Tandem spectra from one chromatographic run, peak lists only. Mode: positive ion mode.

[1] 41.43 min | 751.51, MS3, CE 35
mass/charge;relative abundance
344.252;18.2
355.179;19.5
361.313;15.0
379.289;18.4
483.393;76.0
484.802;22.9
507.176;14.3
618.589;34.4
642.476;11.1
648.680;37.1
706.545;18.1
715.564;11.6
733.512;100.0
734.551;41.7

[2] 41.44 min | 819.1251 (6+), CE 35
mass/charge;relative abundance
583.157;62.9
620.676;53.3
647.241;54.8
650.707;48.0
905.705;59.9
916.376;87.2
924.534;83.8
925.328;100.0
960.283;54.9
965.204;72.7
965.810;59.3
1018.182;56.6
1021.949;86.3
1056.185;81.0

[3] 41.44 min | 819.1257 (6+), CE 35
mass/charge;relative abundance
583.061;47.3
620.784;46.6
647.186;39.9
905.702;53.3
916.550;54.6
924.618;55.3
925.262;100.0
965.606;78.1
1018.262;61.6
1022.101;61.3
1055.825;42.5
1958.289;78.7
1960.052;60.0
1997.300;41.1

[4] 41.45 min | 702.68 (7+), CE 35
mass/charge;relative abundance
535.659;45.5
550.031;30.3
583.026;78.9
617.243;47.5
620.602;29.0
647.219;100.0
650.749;34.8
724.858;66.4
802.574;43.8
803.274;45.4
906.160;34.7
924.605;58.3
925.280;44.8
965.361;44.3

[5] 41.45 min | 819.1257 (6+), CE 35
mass/charge;relative abundance
583.111;52.8
620.765;29.8
647.180;44.7
650.869;34.5
867.328;27.0
905.658;47.9
916.388;57.5
924.884;100.0
925.736;28.9
960.369;36.2
965.375;70.0
1018.176;33.8
1022.329;54.3
1056.459;40.5

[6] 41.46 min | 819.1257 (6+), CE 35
mass/charge;relative abundance
647.243;30.7
650.685;41.5
867.240;38.2
905.659;31.3
916.235;51.2
924.792;100.0
965.214;44.4
998.388;43.5
1018.230;36.5
1022.261;40.6
1056.103;47.4
1959.814;78.3
1974.174;28.4
1994.629;33.2

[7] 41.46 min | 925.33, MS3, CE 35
mass/charge;relative abundance
572.592;10.2
686.320;48.5
689.357;14.8
793.547;13.0
794.327;27.0
799.549;12.7
802.472;100.0
803.214;86.5
832.302;10.2
851.586;24.2
867.124;11.4
876.745;11.3
907.127;10.6
915.805;38.3

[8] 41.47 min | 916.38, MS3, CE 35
mass/charge;relative abundance
519.303;20.0
574.303;21.1
839.150;23.5
853.647;16.7
859.797;27.0
860.746;25.8
863.823;25.0
867.431;26.6
873.224;22.3
879.952;21.9
882.922;36.6
901.228;100.0
904.615;91.3
905.215;25.0

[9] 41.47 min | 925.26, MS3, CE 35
mass/charge;relative abundance
686.185;5.6
689.500;9.8
729.584;7.6
730.243;6.2
793.921;17.2
794.705;7.0
802.873;100.0
803.765;7.7
808.497;10.0
851.809;9.4
860.747;8.4
867.780;5.4
902.716;5.7
916.306;10.6

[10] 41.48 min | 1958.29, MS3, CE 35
mass/charge;relative abundance
1825.076;7.4
1878.631;17.4
1884.951;23.3
1895.046;100.0
1898.350;62.6
1907.575;31.2
1914.649;13.1
1918.500;7.2
1920.557;9.6
1941.220;27.5
1944.122;13.1
1945.550;10.5
1949.331;9.7
1952.666;9.5

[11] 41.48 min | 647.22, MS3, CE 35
mass/charge;relative abundance
364.527;11.3
382.426;16.6
501.523;10.0
519.442;14.6
520.456;18.7
536.144;16.1
582.960;9.8
583.932;13.1
591.526;12.7
618.083;22.4
631.229;11.1
633.515;11.7
638.303;100.0
639.264;19.0

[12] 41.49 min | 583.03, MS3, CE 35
mass/charge;relative abundance
337.099;23.0
355.210;16.9
365.355;9.4
416.483;30.1
436.757;9.6
454.365;19.4
465.120;46.6
498.619;19.6
520.404;100.0
526.013;31.3
540.224;75.2
550.465;29.6
571.111;90.7
573.829;90.4

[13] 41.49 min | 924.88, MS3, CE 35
mass/charge;relative abundance
591.421;9.7
689.687;14.7
738.555;7.4
802.783;100.0
803.734;26.8
808.062;24.6
808.691;7.6
842.439;8.5
843.375;9.0
851.658;14.1
860.578;18.3
861.536;6.6
902.398;11.5
906.692;14.2

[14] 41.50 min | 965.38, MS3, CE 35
mass/charge;relative abundance
577.641;17.2
729.632;18.7
794.579;18.9
861.319;16.1
878.283;28.2
884.409;25.6
889.821;26.0
902.366;20.5
907.563;19.6
916.317;53.2
917.160;42.0
934.182;20.4
947.955;28.6
953.912;100.0

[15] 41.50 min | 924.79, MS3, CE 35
mass/charge;relative abundance
590.178;11.9
677.325;6.9
689.536;15.0
717.235;7.8
721.532;6.5
794.724;9.0
802.848;100.0
808.117;6.2
834.071;7.4
851.975;26.4
861.021;23.1
876.305;19.7
906.789;26.1
916.071;6.9

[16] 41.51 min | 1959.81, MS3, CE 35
mass/charge;relative abundance
1804.385;7.9
1805.899;8.9
1851.091;18.7
1852.480;12.6
1875.825;31.2
1894.728;17.9
1904.357;17.4
1905.497;49.3
1911.247;100.0
1912.148;35.9
1927.967;74.9
1931.270;29.7
1943.853;17.5
1948.162;43.0

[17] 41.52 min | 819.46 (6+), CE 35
mass/charge;relative abundance
583.002;36.3
620.720;32.1
646.998;34.5
650.745;36.6
905.838;34.8
916.255;48.7
924.904;100.0
960.422;35.5
965.418;73.7
998.457;34.8
1018.075;36.0
1022.048;60.3
1055.807;30.3
1990.092;39.6

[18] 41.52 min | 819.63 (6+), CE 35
mass/charge;relative abundance
583.128;41.7
620.718;51.1
646.997;32.7
650.716;43.8
905.746;43.8
916.272;78.7
924.864;100.0
925.730;29.8
965.584;74.4
998.304;36.9
1018.744;49.7
1021.920;52.6
1987.999;47.6
1988.833;93.3

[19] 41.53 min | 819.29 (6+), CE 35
mass/charge;relative abundance
582.926;27.3
620.643;42.7
647.065;35.8
905.681;43.1
916.109;39.5
924.805;100.0
965.383;68.7
998.452;31.2
1018.388;51.1
1022.047;45.5
1055.923;32.1
1978.190;51.5
1993.445;34.7
1995.315;29.9

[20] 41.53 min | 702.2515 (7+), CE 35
mass/charge;relative abundance
535.567;32.3
550.008;40.4
583.162;68.4
617.185;31.8
620.773;45.6
647.058;59.1
647.702;42.8
650.905;32.0
724.863;72.9
802.825;77.8
905.829;69.1
924.856;100.0
1986.053;65.7
1994.986;43.5

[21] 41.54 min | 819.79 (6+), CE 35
mass/charge;relative abundance
583.062;55.0
620.841;40.7
650.686;43.7
906.216;29.5
916.107;39.1
924.895;100.0
960.469;35.2
965.711;60.7
998.380;37.3
1018.760;44.0
1022.385;46.4
1056.206;50.1
1973.825;46.6
1989.836;58.4

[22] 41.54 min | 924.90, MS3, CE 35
mass/charge;relative abundance
590.328;11.2
689.443;9.2
729.478;9.2
738.863;13.3
793.954;14.7
794.703;12.4
799.639;9.2
802.859;100.0
803.718;14.8
817.515;9.5
851.486;16.0
860.558;18.8
876.792;14.9
907.102;21.6

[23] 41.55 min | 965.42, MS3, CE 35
mass/charge;relative abundance
756.408;20.8
863.587;33.6
865.531;16.3
890.796;20.0
893.614;12.8
906.479;13.5
916.717;26.5
928.342;44.4
931.594;17.2
932.623;17.7
942.307;13.1
950.058;40.3
953.559;100.0
955.794;25.6

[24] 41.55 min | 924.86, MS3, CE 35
mass/charge;relative abundance
677.523;4.9
689.688;5.6
729.842;8.5
730.727;4.9
793.588;7.3
794.765;6.2
802.810;100.0
808.248;18.2
851.880;8.6
860.684;24.5
876.377;6.3
898.353;7.0
907.308;5.9
915.816;26.0

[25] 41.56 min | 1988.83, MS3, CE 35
mass/charge;relative abundance
1889.635;34.4
1902.701;50.3
1914.512;100.0
1922.350;44.9
1924.889;47.5
1945.870;33.3
1955.860;58.5
1957.816;45.4
1963.538;40.7
1968.342;91.1
1981.105;71.9
1984.078;79.2
1986.453;54.2
1987.163;35.8

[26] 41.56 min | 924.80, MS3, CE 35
mass/charge;relative abundance
548.098;4.7
686.355;8.3
689.603;17.3
785.203;7.9
793.848;9.4
794.805;12.0
802.839;100.0
804.169;7.8
808.012;6.0
851.671;8.8
860.830;11.8
876.575;13.7
898.433;6.0
907.047;12.3

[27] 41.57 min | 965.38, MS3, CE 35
mass/charge;relative abundance
712.255;31.1
880.084;63.1
882.507;47.2
887.952;28.3
889.731;45.4
912.384;35.5
927.503;37.9
932.153;39.9
936.856;38.3
947.383;34.1
949.710;27.9
950.660;46.8
953.141;75.6
954.173;100.0

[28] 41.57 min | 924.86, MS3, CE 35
mass/charge;relative abundance
547.811;5.9
590.484;6.9
689.505;11.7
690.255;7.2
729.910;10.5
794.310;9.8
802.814;100.0
818.668;9.7
876.490;14.2
898.809;10.8
902.415;7.7
907.078;23.1
916.268;11.7
917.108;6.4

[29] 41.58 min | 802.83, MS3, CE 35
mass/charge;relative abundance
485.421;10.3
566.516;20.3
567.583;8.9
639.476;12.9
686.470;19.7
689.645;100.0
690.268;8.8
729.337;10.0
730.177;35.5
784.615;58.9
785.900;10.8
787.654;8.7
793.682;79.1
794.529;20.7

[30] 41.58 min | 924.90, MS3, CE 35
mass/charge;relative abundance
640.027;10.1
689.727;11.2
717.564;6.8
730.624;14.9
738.661;6.2
793.992;20.3
802.806;100.0
803.589;17.5
808.282;8.3
817.571;12.7
851.962;21.2
860.732;24.5
902.684;9.0
916.081;6.2

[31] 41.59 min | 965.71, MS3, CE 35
mass/charge;relative abundance
599.060;14.4
730.389;11.0
795.155;30.3
837.201;11.3
841.130;26.0
873.426;10.5
883.761;16.8
889.345;21.6
903.101;39.8
916.232;38.4
927.274;30.5
953.469;100.0
954.469;38.8
956.007;46.7

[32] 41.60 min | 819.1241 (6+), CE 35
mass/charge;relative abundance
583.091;45.5
620.846;41.1
650.753;31.9
905.985;41.6
916.714;54.1
924.868;100.0
960.447;28.7
965.361;73.2
998.390;36.4
1018.328;60.4
1022.083;52.7
1056.193;48.8
1969.303;75.4
1997.752;41.4

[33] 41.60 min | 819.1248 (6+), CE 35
mass/charge;relative abundance
583.040;29.6
620.710;31.9
646.954;25.4
905.770;33.4
916.263;44.0
924.936;73.8
965.400;59.3
998.502;33.4
1021.994;42.0
1055.977;34.8
1945.845;39.7
1964.132;59.0
1973.201;45.0
1995.579;100.0

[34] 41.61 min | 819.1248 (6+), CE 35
mass/charge;relative abundance
582.903;33.3
620.580;29.5
647.043;30.0
650.789;43.4
867.096;27.2
916.209;47.2
924.805;100.0
960.392;28.3
965.278;56.2
998.407;33.0
1018.403;44.5
1022.370;34.1
1056.006;46.1
1968.371;41.6

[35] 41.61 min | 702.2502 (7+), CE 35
mass/charge;relative abundance
535.475;31.0
550.024;40.0
583.080;67.8
620.800;32.3
647.229;81.1
724.864;41.8
802.812;60.7
905.779;50.8
924.905;100.0
960.249;24.6
965.325;25.8
1021.969;24.7
1980.586;65.5
1981.931;29.2

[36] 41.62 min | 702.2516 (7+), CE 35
mass/charge;relative abundance
535.598;34.7
582.972;70.8
616.946;49.5
647.066;98.9
647.824;43.2
650.689;39.9
724.681;95.8
802.515;53.5
803.201;49.8
905.811;79.8
916.575;34.8
924.854;100.0
925.936;35.9
965.181;35.7

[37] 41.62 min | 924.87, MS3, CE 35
mass/charge;relative abundance
471.283;5.9
590.491;5.3
637.180;4.8
680.686;5.0
685.904;10.3
689.556;17.2
793.984;12.5
802.793;100.0
803.840;11.9
851.321;9.5
852.612;9.3
860.915;9.4
906.746;7.6
916.015;17.8

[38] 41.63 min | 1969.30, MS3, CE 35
mass/charge;relative abundance
1867.729;5.8
1895.758;31.2
1897.090;15.9
1908.387;10.2
1909.899;6.6
1913.072;53.9
1917.697;5.2
1935.309;13.8
1942.559;17.8
1947.909;5.7
1952.937;100.0
1963.593;7.0
1966.294;10.3
1967.490;8.0

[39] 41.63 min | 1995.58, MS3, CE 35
mass/charge;relative abundance
1896.634;20.5
1911.164;21.6
1940.739;90.7
1951.854;100.0
1957.199;31.5
1958.240;32.2
1967.287;82.5
1969.323;66.0
1979.734;30.6
1982.339;41.3
1983.828;43.8
1984.925;21.5
1990.032;23.5
1993.569;16.6

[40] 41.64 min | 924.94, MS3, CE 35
mass/charge;relative abundance
590.505;8.6
629.393;7.7
689.445;16.5
729.940;12.6
745.110;9.0
793.689;12.6
802.719;100.0
803.621;11.2
808.206;8.0
818.392;5.9
843.519;6.4
861.004;25.3
876.433;8.5
907.528;8.7

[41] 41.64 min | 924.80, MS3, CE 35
mass/charge;relative abundance
571.553;5.9
658.007;6.8
717.446;7.2
754.477;7.1
793.731;6.1
794.887;6.2
802.796;100.0
807.941;10.6
851.950;8.8
860.748;13.0
876.439;22.0
902.402;10.9
907.150;7.9
915.817;17.0

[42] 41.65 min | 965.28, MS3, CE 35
mass/charge;relative abundance
660.586;20.1
772.606;41.2
824.563;42.0
833.827;66.1
883.927;22.8
902.760;43.9
908.773;51.6
921.578;69.1
924.607;24.6
932.300;68.9
944.703;22.8
952.928;100.0
953.753;84.6
962.432;44.4

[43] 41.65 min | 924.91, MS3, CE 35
mass/charge;relative abundance
672.114;8.8
689.414;13.9
734.229;8.2
751.632;8.1
785.823;7.4
793.855;14.1
802.693;100.0
803.629;13.9
808.021;9.5
851.707;11.6
861.278;8.6
877.206;8.2
906.941;10.2
915.725;17.1

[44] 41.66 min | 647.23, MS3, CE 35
mass/charge;relative abundance
520.603;54.1
554.131;39.1
562.084;35.8
564.331;46.2
574.197;42.1
583.111;49.4
583.837;39.1
616.116;57.4
617.522;39.5
629.315;51.0
633.369;57.3
637.886;63.8
638.505;100.0
639.143;62.3

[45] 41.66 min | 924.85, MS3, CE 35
mass/charge;relative abundance
445.514;15.9
668.382;17.6
690.547;16.7
760.663;15.5
794.400;23.1
802.746;100.0
803.612;37.4
808.228;27.0
817.427;30.8
851.708;22.1
852.361;17.1
860.643;47.5
906.709;25.6
915.902;41.6

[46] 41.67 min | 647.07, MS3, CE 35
mass/charge;relative abundance
344.485;5.3
483.784;8.0
519.443;23.4
520.463;5.0
541.880;6.8
564.454;5.9
569.093;8.1
569.879;5.6
583.355;11.3
617.572;7.2
625.104;7.7
629.602;39.8
633.562;7.8
638.359;100.0

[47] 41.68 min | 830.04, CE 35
mass/charge;relative abundance
732.056;28.5
740.053;25.6
743.939;22.7
763.319;36.3
778.018;25.1
780.734;71.8
793.106;22.5
794.748;100.0
796.704;38.9
805.190;32.7
806.380;54.5
811.681;58.8
814.460;49.4
815.093;51.0

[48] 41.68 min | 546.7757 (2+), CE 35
mass/charge;relative abundance
205.040;9.0
415.308;60.4
462.523;5.6
528.852;7.1
535.621;6.8
613.886;5.7
616.889;8.2
634.367;8.6
660.401;6.6
678.424;100.0
679.524;4.9
748.343;5.2
876.609;13.0
888.513;51.6

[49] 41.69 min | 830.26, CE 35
mass/charge;relative abundance
629.802;32.5
704.903;42.0
729.118;33.5
733.523;35.9
773.242;29.2
778.119;100.0
780.985;96.3
790.178;52.6
794.578;42.2
796.847;82.3
805.634;83.3
811.320;34.7
814.420;71.8
818.060;31.1

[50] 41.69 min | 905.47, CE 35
mass/charge;relative abundance
768.284;17.8
805.605;96.9
806.317;22.9
821.628;25.3
838.824;16.8
843.855;38.0
847.262;81.3
864.572;23.1
868.425;33.2
870.309;24.5
873.299;51.5
875.403;16.8
876.830;100.0
890.843;18.1

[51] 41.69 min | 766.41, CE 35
mass/charge;relative abundance
536.810;11.2
601.943;14.7
668.087;16.0
681.640;14.3
696.958;12.9
705.127;13.5
723.254;25.1
724.685;22.3
727.748;31.0
730.157;27.3
743.506;19.5
745.734;30.6
752.789;100.0
753.448;16.7

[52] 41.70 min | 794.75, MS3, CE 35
mass/charge;relative abundance
315.416;47.8
558.636;21.6
576.564;8.9
579.925;15.6
711.749;100.0

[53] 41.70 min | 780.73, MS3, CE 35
mass/charge;relative abundance
312.796;24.6
322.217;24.6
661.306;100.0

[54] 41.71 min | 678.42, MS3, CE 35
mass/charge;relative abundance
316.012;5.0
327.273;4.7
444.356;4.1
449.210;4.9
458.387;9.1
462.414;43.8
532.219;5.4
602.505;4.5
616.386;9.1
624.386;3.5
634.477;7.8
642.358;38.6
643.270;3.7
660.379;100.0

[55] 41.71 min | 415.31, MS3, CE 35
mass/charge;relative abundance
183.081;29.0
188.069;10.0
205.187;16.1
211.095;100.0
229.030;2.0
318.266;7.9
397.283;6.5

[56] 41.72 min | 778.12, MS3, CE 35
mass/charge;relative abundance
724.298;100.0

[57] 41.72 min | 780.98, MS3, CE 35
mass/charge;relative abundance
213.959;12.0
618.512;10.9
633.181;100.0
635.808;11.8
661.208;28.6
668.523;24.9
681.565;14.8
706.760;37.9
718.829;37.7
725.035;22.1
728.576;34.7
768.170;66.9
772.434;33.9

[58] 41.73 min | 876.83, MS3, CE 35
mass/charge;relative abundance
504.442;12.1
710.868;43.6
717.475;23.5
722.284;18.7
751.475;88.7
768.321;78.1
777.955;100.0
790.776;49.7
793.897;93.8
843.644;43.5
844.598;22.3
847.176;98.9
850.572;24.9
864.744;32.0

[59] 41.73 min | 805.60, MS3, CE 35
mass/charge;relative abundance
366.171;41.5
434.922;13.7
454.440;20.5
588.485;12.4
662.294;100.0
701.355;30.8
724.450;60.9
738.977;48.3
750.331;16.6

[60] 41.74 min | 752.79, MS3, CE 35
mass/charge;relative abundance
315.477;100.0

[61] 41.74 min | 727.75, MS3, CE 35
mass/charge;relative abundance
277.369;100.0

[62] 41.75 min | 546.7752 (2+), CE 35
mass/charge;relative abundance
188.062;2.6
205.118;8.3
415.296;54.9
528.802;6.0
537.881;3.4
634.196;2.8
660.496;4.8
672.431;2.5
678.398;100.0
679.318;6.9
748.317;2.6
775.482;2.5
876.566;11.5
888.476;54.7

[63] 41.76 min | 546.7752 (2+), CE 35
mass/charge;relative abundance
188.010;4.1
205.010;9.9
415.285;63.7
416.369;10.8
444.903;4.4
462.285;4.4
537.778;5.5
660.406;4.7
678.382;100.0
679.360;29.3
876.446;13.5
877.609;4.8
888.527;56.4
889.518;19.4

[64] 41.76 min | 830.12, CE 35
mass/charge;relative abundance
599.770;26.9
704.797;36.2
728.954;59.8
733.354;52.4
757.927;26.9
778.013;47.3
778.925;36.2
780.040;47.4
780.815;100.0
785.817;38.1
797.161;57.9
805.428;35.1
806.337;46.4
815.633;59.2

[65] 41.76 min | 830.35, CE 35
mass/charge;relative abundance
629.471;17.7
700.611;20.0
733.395;31.8
758.017;42.2
778.201;70.8
780.739;50.0
790.162;37.3
794.219;34.8
796.585;39.5
805.895;100.0
811.279;31.6
814.389;35.6
815.379;23.5
818.071;20.1

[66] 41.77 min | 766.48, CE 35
mass/charge;relative abundance
460.016;18.5
508.835;32.4
565.763;90.4
604.633;78.5
611.340;29.5
690.423;23.7
693.429;26.5
706.221;84.2
711.271;23.0
732.893;23.7
744.593;36.5
746.825;21.4
752.841;100.0
753.988;41.6

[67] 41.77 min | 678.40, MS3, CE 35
mass/charge;relative abundance
327.225;5.6
417.183;7.9
444.255;6.5
458.253;8.0
462.335;46.6
514.274;5.7
532.207;13.3
601.477;4.6
602.593;4.6
616.351;14.0
624.499;6.9
634.449;6.6
642.429;41.1
660.357;100.0

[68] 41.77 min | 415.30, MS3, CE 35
mass/charge;relative abundance
183.168;32.8
188.038;14.6
204.957;14.1
211.064;100.0
318.203;8.7
397.388;2.9

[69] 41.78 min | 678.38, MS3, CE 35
mass/charge;relative abundance
334.192;4.8
458.324;6.0
462.347;27.0
476.324;6.4
514.185;4.2
532.318;9.7
550.332;5.4
577.242;5.8
616.544;7.3
624.404;4.7
634.579;5.3
642.398;39.8
643.485;5.1
660.458;100.0

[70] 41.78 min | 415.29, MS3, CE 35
mass/charge;relative abundance
183.144;34.6
188.118;5.4
205.113;12.0
211.131;100.0
318.293;6.8
397.172;5.0

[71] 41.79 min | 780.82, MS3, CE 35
mass/charge;relative abundance
262.899;25.0
706.118;100.0
726.865;19.1
757.893;75.4
763.842;46.9

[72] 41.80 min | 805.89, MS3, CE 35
mass/charge;relative abundance
435.295;10.4
453.619;17.2
627.762;9.3
731.151;7.4
733.178;100.0
738.206;32.7
741.652;20.9
742.952;51.9
777.435;22.1
781.283;20.8
782.662;7.8
784.970;50.7
790.953;33.1
792.834;26.4

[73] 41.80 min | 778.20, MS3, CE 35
mass/charge;relative abundance
535.091;13.7
633.089;100.0
687.353;58.5
705.731;27.9
736.334;65.9
737.513;21.6
752.586;60.5
760.391;59.0

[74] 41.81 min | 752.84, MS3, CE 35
mass/charge;relative abundance
509.955;7.4
722.271;100.0
733.813;75.6

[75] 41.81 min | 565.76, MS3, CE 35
mass/charge;relative abundance
552.105;100.0

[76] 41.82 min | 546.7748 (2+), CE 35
mass/charge;relative abundance
188.095;6.0
205.083;5.9
342.392;2.7
415.282;56.9
444.767;2.8
528.982;7.5
537.910;3.9
660.319;4.9
678.410;100.0
679.461;5.0
748.379;3.5
876.578;9.9
888.498;55.9
889.615;4.3

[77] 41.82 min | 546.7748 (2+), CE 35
mass/charge;relative abundance
188.012;4.1
205.004;7.6
415.291;59.5
416.349;12.0
529.096;5.8
537.984;7.9
660.403;4.4
678.410;100.0
679.472;26.2
748.366;3.4
876.529;11.1
877.586;3.6
888.537;49.4
889.554;17.1

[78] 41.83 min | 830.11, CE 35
mass/charge;relative abundance
582.243;25.6
583.786;26.0
587.100;40.6
603.524;19.0
700.457;16.7
704.994;30.5
733.155;24.2
749.166;28.2
763.762;38.2
778.046;45.6
805.601;30.1
808.352;29.2
811.550;100.0
814.526;58.6

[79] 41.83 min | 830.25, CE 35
mass/charge;relative abundance
682.662;29.4
733.024;52.4
733.815;29.3
741.686;26.0
757.977;52.6
778.112;94.1
780.613;100.0
781.254;29.7
785.477;25.6
793.943;28.4
796.718;34.9
805.754;65.2
807.041;28.0
815.654;24.7

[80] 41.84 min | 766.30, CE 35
mass/charge;relative abundance
254.210;3.6
505.287;8.0
512.192;10.6
514.387;5.4
652.790;8.4
723.371;16.1
730.686;61.2
736.427;100.0
742.092;17.3
747.736;10.9
749.718;12.5
752.182;16.0
753.045;12.8
753.655;4.1

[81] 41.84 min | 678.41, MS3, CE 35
mass/charge;relative abundance
327.372;7.3
334.092;7.1
458.429;7.0
462.429;57.9
514.285;10.5
532.195;20.1
550.214;10.8
577.354;8.9
602.548;11.9
616.490;6.3
624.404;10.1
634.602;9.5
642.429;35.1
660.488;100.0

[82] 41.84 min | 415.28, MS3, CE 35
mass/charge;relative abundance
183.092;22.8
188.082;6.0
205.151;14.1
211.092;100.0
318.220;19.7
397.273;4.8

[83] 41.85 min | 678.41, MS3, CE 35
mass/charge;relative abundance
327.227;6.3
444.333;16.0
458.413;12.4
462.255;45.8
476.239;5.4
514.302;5.0
532.132;6.5
577.353;9.3
616.387;11.7
619.445;6.2
624.442;5.2
634.371;5.2
642.405;33.0
660.390;100.0

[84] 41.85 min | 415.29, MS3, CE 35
mass/charge;relative abundance
183.106;27.6
188.114;14.1
204.999;19.3
211.063;100.0
318.177;16.7
397.145;2.4

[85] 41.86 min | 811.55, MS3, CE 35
mass/charge;relative abundance
426.653;100.0

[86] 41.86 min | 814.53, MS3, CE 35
mass/charge;relative abundance
514.508;46.6
701.308;84.7
740.387;100.0

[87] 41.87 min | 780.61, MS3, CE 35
mass/charge;relative abundance
454.289;42.0
633.200;100.0

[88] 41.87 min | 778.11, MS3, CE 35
mass/charge;relative abundance
235.711;100.0

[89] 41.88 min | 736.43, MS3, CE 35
mass/charge;relative abundance
490.882;100.0

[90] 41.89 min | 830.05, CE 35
mass/charge;relative abundance
403.413;7.9
412.306;11.8
455.144;8.5
562.530;5.1
570.591;25.9
578.506;22.0
612.552;6.4
684.165;29.7
741.640;23.5
754.540;18.2
761.392;37.4
780.232;100.0
781.063;19.3
782.116;40.0

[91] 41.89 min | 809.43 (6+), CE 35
mass/charge;relative abundance
740.174;7.3
757.595;38.6
770.942;20.2
773.844;74.2
790.327;38.9
793.219;100.0
794.186;10.2
908.841;51.1
924.873;16.2
928.408;85.5
1979.422;7.3
1982.776;19.7
1988.079;16.5
1997.621;7.9

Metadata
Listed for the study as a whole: food metagenome, blank sample
Instrument: LTQ-FT (Thermo Fisher Scientific)
Sample: organism: food metagenome; food: Cheese (Parmesan)
Dataset: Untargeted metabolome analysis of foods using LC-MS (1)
